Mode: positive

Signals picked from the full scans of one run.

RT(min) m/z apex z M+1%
9.26 111.986 2.2e1 - -
9.27 156.969 1.2e1 - -
9.29 130.012 1.6e1 - -
9.29 111.523 2.2e1 - -
9.30 154.994 2.3e1 - -
9.30 277.185 1.1e1 - -
9.31 112.961 2.0e1 - -
9.31 117.962 9.8e0 - -
9.32 139.994 2.1e1 - -
9.32 100.513 1.7e1 - -
9.32 112.520 1.1e1 - -
9.33 100.012 1.0e1 - -
9.34 140.997 1.0e1 - -
9.36 113.016 1.3e1 - -
9.37 241.887 2.0e1 - -
9.37 171.997 1.2e1 - -
9.37 165.994 1.0e1 - -
9.44 102.014 9.4e0 - -
9.45 171.992 1.5e1 - -
9.45 113.017 1.6e1 - -
9.45 156.966 1.2e1 - -
9.46 130.009 1.7e1 - -
9.47 111.520 1.8e1 - -
9.48 111.987 2.2e1 - -
9.48 113.014 9.5e0 - -
9.49 158.007 2.8e1 - -
9.50 145.937 1.3e1 - -
9.52 141.965 4.8e1 - -
9.53 114.975 1.6e1 - -
9.53 169.983 1.3e1 - -
9.54 111.523 1.8e1 - -
9.55 100.510 2.6e1 - -
9.56 143.967 2.2e1 - -
9.56 117.963 1.2e1 - -
9.57 156.971 1.3e1 - -
9.58 111.984 1.9e1 - -
9.60 112.517 1.1e1 - -
9.61 186.963 4.8e1 - -
9.61 140.997 1.0e1 - -
9.62 169.987 1.6e1 - -
9.64 115.968 2.7e1 - -
9.64 112.520 1.6e1 - -
9.65 130.010 1.6e1 - -
9.65 145.940 1.2e1 - -
9.67 111.984 1.7e1 - -
9.67 172.001 1.0e1 - -
9.68 114.972 1.2e1 - -
9.69 241.888 1.1e1 - -
9.70 154.994 1.8e1 - -
9.70 144.988 1.0e1 - -
9.72 112.965 1.7e1 - -
9.72 115.971 1.6e1 - -
9.72 165.993 1.1e1 - -
9.74 169.982 1.9e1 - -
9.76 111.522 2.1e1 - -
9.77 101.069 1.1e1 - -
9.77 156.972 9.4e0 - -
9.78 112.521 1.2e1 - -
9.79 1179.629 1.0e1 - -
9.80 241.890 1.8e1 - -
9.80 143.967 1.6e1 - -
9.80 275.204 1.4e1 - -
9.80 236.946 1.0e1 - -
9.81 113.018 1.2e1 - -
9.82 1179.176 1.4e1 - -
9.82 1179.891 1.0e1 - -
9.83 141.966 4.9e1 - -
9.83 184.995 2.2e1 - -
9.83 114.974 1.4e1 - -
9.84 130.969 4.3e1 - -
9.84 112.965 1.6e1 - -
9.84 117.962 1.2e1 - -
9.86 158.009 1.8e1 - -
9.86 130.011 1.4e1 - -
9.86 140.999 9.4e0 - -
9.88 141.963 4.2e1 - -
9.88 241.893 1.9e1 - -
9.88 183.087 1.7e1 - -
9.89 159.973 1.5e1 - -
9.89 1179.418 1.0e1 - -
9.89 158.006 1.9e1 - -
9.89 111.521 1.7e1 - -
9.90 111.986 2.3e1 - -
9.94 186.961 4.0e1 - -
9.94 111.524 1.9e1 - -
9.95 145.935 1.8e1 - -
9.95 140.999 1.3e1 - -
9.97 112.962 1.3e1 - -
9.97 102.014 1.2e1 - -
9.97 113.017 1.0e1 - -
10.00 184.988 2.2e1 - -
10.00 241.891 2.2e1 - -
10.00 111.988 2.2e1 - -
10.00 141.002 1.0e1 - -
10.01 117.964 1.1e1 - -
10.03 415.220 2.4e1 1 21
10.03 460.279 1.5e1 - -
10.04 158.009 2.2e1 - -
10.05 186.966 3.4e1 - -
10.05 446.265 1.0e1 - -
10.05 139.991 2.5e1 - -
10.05 169.984 2.0e1 - -
10.05 158.006 2.0e1 - -
10.05 130.012 1.6e1 - -
10.07 415.217 1.7e1 - -
10.10 111.985 1.5e1 - -
10.11 115.968 2.5e1 - -
10.11 184.986 2.0e1 - -
10.14 143.965 2.3e1 - -
10.15 171.999 1.0e1 - -
10.15 100.014 1.0e1 - -
10.16 115.970 2.2e1 - -
10.18 112.959 1.1e1 - -
10.19 145.931 1.2e1 - -
10.20 241.889 2.0e1 - -
10.21 112.517 1.3e1 - -
10.22 191.184 1.7e1 - -
10.23 186.960 2.9e1 - -
10.23 158.005 2.1e1 - -
10.23 135.120 1.8e1 - -
10.24 515.326 1.6e1 - -
10.25 360.316 4.8e1 - -
10.25 695.413 4.6e1 - -
10.25 498.324 2.9e1 - -
10.25 571.239 1.2e1 - -
10.26 367.149 5.2e1 - -
10.26 731.305 3.9e1 1 52
10.26 367.655 2.7e1 - -
10.26 700.364 2.3e1 - -
10.26 390.322 1.3e1 - -
10.27 366.153 3.3e1 2 45
10.27 660.377 3.3e1 - -
10.27 706.338 1.3e1 - -
10.27 404.339 1.7e1 - -
10.27 269.186 1.0e1 - -
10.28 336.268 1.4e1 - -
10.28 369.164 1.0e1 - -
10.29 139.991 2.4e1 - -
10.29 705.342 1.8e1 - -
10.29 701.348 1.7e1 - -
10.29 704.330 1.5e1 - -
10.29 113.018 1.3e1 - -
10.30 128.955 4.5e1 - -
10.30 143.964 1.8e1 - -
10.31 184.987 2.1e1 - -
10.31 569.244 2.0e1 - -
10.31 158.007 1.8e1 - -
10.32 141.005 1.3e1 - -
10.33 390.326 2.9e1 - -
10.33 368.153 2.8e1 2 36
10.33 571.248 1.6e1 - -
10.33 145.931 9.9e0 - -
10.35 128.957 4.1e1 - -
10.36 390.326 2.9e1 - -
10.37 477.285 3.7e1 - -
10.37 191.185 2.2e1 - -
10.37 135.120 1.5e1 - -
10.37 336.273 1.5e1 - -
10.37 569.252 1.5e1 - -
10.37 705.837 1.2e1 - -
10.38 115.968 2.2e1 - -
10.38 366.149 2.7e1 - -
10.38 700.378 2.4e1 - -
10.39 261.229 3.6e1 - -
10.39 498.315 2.8e1 - -
10.40 390.332 2.9e1 - -
10.40 113.016 1.8e1 - -
10.40 154.990 1.8e1 - -
10.40 696.422 1.0e1 - -
10.41 677.380 2.5e1 - -
10.42 335.264 4.8e1 - -
10.42 705.339 1.1e1 - -
10.42 452.258 1.1e1 - -
10.43 695.409 3.4e1 - -
10.43 165.993 1.2e1 - -
10.44 404.344 3.3e1 - -
10.44 184.994 2.0e1 - -
10.45 111.986 1.8e1 - -
10.45 169.980 1.4e1 - -
10.45 112.522 1.0e1 - -
10.46 143.968 1.9e1 - -
10.47 186.962 3.7e1 - -
10.47 112.518 1.5e1 - -
10.47 153.990 1.0e1 - -
10.48 130.011 1.6e1 - -
10.50 140.990 1.3e1 - -
10.51 141.966 4.2e1 - -
10.51 367.656 1.5e1 - -
10.51 101.072 1.3e1 - -
10.51 169.985 1.0e1 - -
10.53 700.371 2.9e1 - -
10.53 139.994 2.7e1 - -
10.53 366.146 1.5e1 - -
10.54 367.153 3.2e1 - -
10.55 112.961 1.0e1 - -
10.55 186.967 3.9e1 - -
10.55 130.973 3.0e1 - -
10.56 492.279 1.9e1 - -
10.56 153.984 1.0e1 - -
10.57 139.990 2.6e1 - -
